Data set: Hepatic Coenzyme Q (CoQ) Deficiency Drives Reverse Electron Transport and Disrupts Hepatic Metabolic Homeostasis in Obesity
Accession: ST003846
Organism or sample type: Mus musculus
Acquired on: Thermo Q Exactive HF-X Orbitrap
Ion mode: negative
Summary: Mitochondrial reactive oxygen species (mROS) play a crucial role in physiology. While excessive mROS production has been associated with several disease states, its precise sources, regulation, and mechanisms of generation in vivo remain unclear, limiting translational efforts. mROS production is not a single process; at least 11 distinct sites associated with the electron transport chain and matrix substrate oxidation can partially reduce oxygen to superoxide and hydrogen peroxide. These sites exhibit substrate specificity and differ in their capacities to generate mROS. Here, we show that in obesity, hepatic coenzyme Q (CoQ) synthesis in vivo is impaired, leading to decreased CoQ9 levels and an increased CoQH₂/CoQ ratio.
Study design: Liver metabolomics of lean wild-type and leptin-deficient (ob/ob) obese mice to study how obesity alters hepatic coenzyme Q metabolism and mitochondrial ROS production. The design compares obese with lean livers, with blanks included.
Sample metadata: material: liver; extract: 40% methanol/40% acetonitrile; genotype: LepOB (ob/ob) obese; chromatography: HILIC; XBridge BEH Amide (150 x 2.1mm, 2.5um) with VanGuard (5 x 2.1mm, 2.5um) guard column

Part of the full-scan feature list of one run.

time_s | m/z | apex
1018 | 112.923 | 8.6e4
1021 | 94.998 | 2.6e4
1023 | 100.986 | 1.6e5
1023 | 96.976 | 9.0e4
1023 | 98.972 | 8.9e4
1033 | 172.918 | 2.8e4
1034 | 156.999 | 3.2e4
1036 | 173.082 | 2.4e4
1036 | 172.833 | 2.1e4
1036 | 94.930 | 1.6e4
1041 | 144.976 | 4.0e4
1041 | 178.984 | 3.2e4
1043 | 156.999 | 3.7e4
1044 | 96.970 | 7.7e4
1044 | 140.987 | 1.6e4
1050 | 96.977 | 1.5e5
1050 | 112.923 | 1.1e5
1051 | 114.902 | 1.2e5
1051 | 175.954 | 2.3e4
1055 | 161.046 | 2.7e4
1055 | 180.840 | 1.5e4
1058 | 173.001 | 3.3e4
1064 | 175.962 | 1.5e4
1066 | 82.030 | 9.6e4
1066 | 270.926 | 2.9e4
1068 | 244.961 | 3.7e4
1068 | 175.955 | 2.9e4
1068 | 121.014 | 1.9e4
1068 | 136.936 | 1.9e4
1068 | 430.836 | 1.8e4
1068 | 173.040 | 1.7e4
1070 | 311.902 | 9.1e4
1070 | 172.917 | 4.2e4
1073 | 172.875 | 1.6e4
1074 | 234.929 | 3.1e4
1076 | 172.918 | 3.1e4
1077 | 94.964 | 2.6e4
1079 | 156.944 | 1.3e5
1079 | 156.001 | 7.8e4
1079 | 156.952 | 2.4e4
1079 | 168.949 | 2.4e4
1080 | 254.961 | 1.7e5
1080 | 256.961 | 1.6e5
1080 | 204.971 | 1.5e5
1080 | 134.866 | 1.5e5
1080 | 100.986 | 1.5e5
1080 | 370.869 | 1.4e5
1080 | 293.891 | 7.3e4
1080 | 270.943 | 6.3e4
1080 | 178.984 | 5.5e4
1080 | 286.912 | 4.1e4
1080 | 136.862 | 3.8e4
1080 | 94.997 | 3.8e4
1080 | 180.935 | 3.2e4
1080 | 314.928 | 2.9e4
1080 | 192.949 | 2.6e4
1080 | 257.961 | 2.5e4
1080 | 94.930 | 2.2e4
1080 | 258.987 | 2.0e4
1080 | 352.946 | 2.0e4
1080 | 255.961 | 1.8e4
1080 | 94.947 | 1.6e4
1081 | 334.939 | 8.7e4
1081 | 77.970 | 7.0e4
1081 | 294.888 | 4.2e4
1081 | 293.945 | 3.7e4
1081 | 336.964 | 3.0e4
1081 | 316.936 | 2.2e4
1081 | 288.909 | 2.2e4
1081 | 80.012 | 1.9e4
1081 | 296.763 | 1.7e4
1086 | 156.999 | 3.9e4
1087 | 210.959 | 6.0e4
1087 | 136.991 | 4.0e4
1087 | 278.997 | 2.2e4
1090 | 95.015 | 1.8e4
1090 | 173.041 | 1.6e4
1090 | 398.873 | 1.6e4
1093 | 198.966 | 8.7e4
1093 | 105.955 | 8.5e4
1093 | 78.967 | 5.5e4
1093 | 276.943 | 4.6e4
1095 | 114.936 | 3.7e4
1095 | 94.947 | 1.8e4
1096 | 94.998 | 4.4e4
1096 | 94.964 | 3.3e4
1096 | 194.869 | 1.9e4
1097 | 96.985 | 5.9e4
1099 | 137.028 | 1.9e4
1100 | 95.031 | 2.4e4
1102 | 105.936 | 2.4e4
1102 | 196.867 | 1.7e4
1103 | 148.907 | 2.5e4
1105 | 94.964 | 3.5e4
1105 | 94.997 | 3.1e4
1105 | 172.918 | 2.4e4
1108 | 207.830 | 6.2e4
1109 | 136.863 | 1.9e5
1110 | 204.971 | 1.2e5
1110 | 159.010 | 1.1e5
1110 | 77.970 | 7.3e4
1110 | 164.978 | 3.5e4
1110 | 254.907 | 2.1e4
1110 | 94.066 | 1.9e4
1110 | 322.886 | 1.7e4
1112 | 194.940 | 1.7e5
1112 | 236.879 | 1.1e5
1112 | 146.909 | 7.5e4
1112 | 293.176 | 6.8e4
1112 | 182.989 | 6.7e4
1112 | 214.833 | 3.1e4
1112 | 336.898 | 2.6e4
1112 | 212.835 | 2.6e4
1112 | 294.765 | 2.5e4
1112 | 311.169 | 2.2e4
1112 | 184.968 | 1.9e4
1112 | 216.924 | 1.9e4
1112 | 292.767 | 1.9e4
1112 | 176.929 | 1.6e4
1112 | 420.855 | 1.5e4
1113 | 300.904 | 2.6e4
1113 | 181.917 | 2.4e4
1113 | 116.935 | 2.3e4
1115 | 120.017 | 6.6e4
1115 | 78.967 | 6.6e4
1115 | 156.944 | 5.2e4
1115 | 234.933 | 5.2e4
1115 | 192.879 | 3.7e4
1115 | 178.963 | 3.1e4
1115 | 218.976 | 2.9e4
1115 | 240.876 | 2.4e4
1115 | 195.940 | 1.8e4
1115 | 95.014 | 1.7e4
1115 | 140.978 | 1.6e4
1118 | 325.184 | 2.0e4
1121 | 94.997 | 3.9e4
1122 | 135.973 | 2.1e4
1122 | 94.947 | 1.6e4
1126 | 94.930 | 2.3e4
1128 | 87.045 | 9.6e4
1128 | 129.092 | 8.1e4
1128 | 94.947 | 1.7e4
1129 | 81.046 | 4.1e4
1132 | 94.997 | 3.4e4
1135 | 156.955 | 1.5e5
1135 | 122.968 | 4.6e4
1136 | 181.917 | 3.2e4
1136 | 98.934 | 2.2e4
1138 | 139.979 | 1.9e4
1139 | 138.946 | 1.5e4
1143 | 135.093 | 1.1e5
1143 | 116.899 | 1.1e5
1143 | 182.955 | 8.9e4
1143 | 157.989 | 5.1e4
1143 | 204.913 | 3.4e4
1143 | 212.800 | 3.1e4
1143 | 227.794 | 2.3e4
1143 | 338.774 | 1.7e4
1143 | 94.957 | 1.6e4
1144 | 204.971 | 9.5e4
1144 | 225.796 | 8.8e4
1144 | 96.936 | 4.8e4
1144 | 180.992 | 4.2e4
1144 | 181.917 | 3.6e4
1144 | 238.757 | 3.6e4
1144 | 180.943 | 3.6e4
1144 | 214.798 | 3.0e4
1144 | 174.913 | 2.9e4
1144 | 360.820 | 2.7e4
1144 | 251.839 | 2.5e4
1144 | 270.850 | 2.4e4
1146 | 216.924 | 2.4e4
1146 | 201.020 | 2.4e4
1146 | 216.796 | 1.6e4
1149 | 332.660 | 2.4e4
1150 | 116.900 | 1.5e5
1150 | 204.971 | 1.0e5
1150 | 118.897 | 5.7e4
1150 | 205.160 | 2.6e4
1150 | 201.855 | 2.0e4
1150 | 203.853 | 1.7e4
1151 | 223.799 | 2.0e5
1151 | 180.957 | 1.9e5
1151 | 236.759 | 1.9e5
1151 | 249.841 | 1.6e5
1151 | 221.801 | 1.6e5
1151 | 105.955 | 1.3e5
1151 | 178.944 | 1.1e5
1151 | 238.878 | 9.8e4
1151 | 112.923 | 9.4e4
1151 | 136.967 | 6.5e4
1151 | 273.886 | 4.3e4
1151 | 181.917 | 4.0e4
1151 | 159.887 | 4.0e4
1151 | 138.965 | 3.2e4
1151 | 94.964 | 3.0e4
1151 | 150.112 | 2.8e4
1151 | 92.977 | 2.4e4
1151 | 268.851 | 2.3e4
1151 | 358.822 | 2.1e4
1151 | 182.940 | 1.9e4
1151 | 330.663 | 1.9e4
1151 | 334.778 | 1.9e4
1153 | 179.919 | 8.8e4
1153 | 336.776 | 2.4e4
1156 | 138.860 | 6.6e4
1156 | 166.958 | 1.7e4
1158 | 156.943 | 5.2e4
1158 | 182.922 | 1.8e4
1159 | 222.927 | 3.2e4
1159 | 135.929 | 1.6e4
1160 | 180.943 | 4.3e4
1160 | 162.104 | 1.8e4
1160 | 180.926 | 1.5e4
1162 | 94.997 | 2.7e4
1165 | 90.971 | 1.0e5
1165 | 194.940 | 9.5e4
1165 | 262.908 | 4.6e4
1165 | 168.949 | 3.6e4
1165 | 190.931 | 3.3e4
1165 | 180.840 | 2.1e4
1165 | 256.903 | 2.1e4
1165 | 246.963 | 1.8e4
1166 | 162.960 | 2.0e5
1166 | 228.932 | 1.6e5
1166 | 204.971 | 1.2e5
1166 | 198.966 | 9.0e4
1166 | 100.986 | 8.8e4
1166 | 222.915 | 8.7e4
1166 | 294.904 | 6.3e4
1166 | 143.108 | 6.2e4
1166 | 114.936 | 4.9e4
1166 | 150.938 | 4.6e4
1166 | 121.014 | 3.5e4
1166 | 310.935 | 2.9e4
1166 | 334.896 | 2.5e4
1166 | 328.880 | 2.4e4
1166 | 197.093 | 1.8e4
1166 | 223.002 | 1.7e4
1166 | 268.925 | 1.6e4
1166 | 177.983 | 1.6e4
1168 | 208.935 | 1.0e5
1168 | 176.844 | 4.6e4
1168 | 210.932 | 3.9e4
1168 | 178.843 | 3.3e4
1168 | 178.841 | 3.0e4
1168 | 180.840 | 2.8e4
1168 | 169.878 | 2.2e4
1168 | 94.997 | 2.2e4
1168 | 200.945 | 2.1e4
1168 | 126.905 | 2.0e4
1168 | 244.906 | 2.0e4
1168 | 262.919 | 1.5e4
1174 | 156.943 | 6.4e4
1174 | 167.878 | 2.8e4
1175 | 94.998 | 1.9e4
1181 | 114.936 | 4.2e4
1183 | 156.943 | 6.1e4
1194 | 136.863 | 1.3e5
1194 | 156.943 | 5.6e4
1208 | 232.941 | 2.6e4
1221 | 126.905 | 3.0e4
1228 | 156.943 | 3.4e4
1244 | 198.954 | 9.1e4
1244 | 264.926 | 6.0e4
1244 | 304.918 | 5.0e4
1244 | 156.943 | 4.3e4
1244 | 370.890 | 2.2e4
1244 | 238.946 | 1.7e4
1244 | 298.901 | 1.5e4
1250 | 134.867 | 2.9e4
1252 | 148.907 | 2.1e4
1253 | 146.966 | 8.8e4
1253 | 141.047 | 1.5e4
1263 | 206.950 | 1.6e4
1269 | 127.897 | 6.5e4
1272 | 181.917 | 2.2e4
1272 | 141.047 | 1.7e4
1278 | 140.987 | 1.7e4
1284 | 182.922 | 2.1e4
1284 | 216.946 | 1.6e4
1288 | 155.874 | 1.5e5
1290 | 116.929 | 1.3e5
1290 | 121.004 | 5.0e4
1290 | 182.922 | 3.2e4
1290 | 216.944 | 2.5e4
1290 | 217.060 | 1.9e4
1291 | 112.923 | 1.1e5
1291 | 82.030 | 1.1e5
1291 | 181.917 | 3.6e4
1291 | 217.999 | 1.6e4
1293 | 147.020 | 5.7e4
1293 | 126.905 | 2.0e4
1294 | 180.942 | 1.8e4
1297 | 182.922 | 3.7e4
1298 | 112.923 | 1.4e5
1300 | 181.917 | 4.0e4
1301 | 132.896 | 1.5e4
1303 | 119.035 | 8.6e4
1303 | 141.048 | 2.2e4
1303 | 216.827 | 1.7e4
1304 | 143.021 | 5.5e4
1304 | 180.943 | 3.1e4
1305 | 112.923 | 1.9e5
1305 | 138.860 | 1.9e5
1305 | 103.957 | 1.8e5
1305 | 155.874 | 1.7e5
1305 | 173.958 | 1.1e5
1305 | 127.897 | 8.7e4
1305 | 123.057 | 5.2e4
1305 | 192.959 | 1.9e4
1305 | 126.905 | 1.7e4
1307 | 180.957 | 1.5e5
1315 | 132.840 | 1.9e4
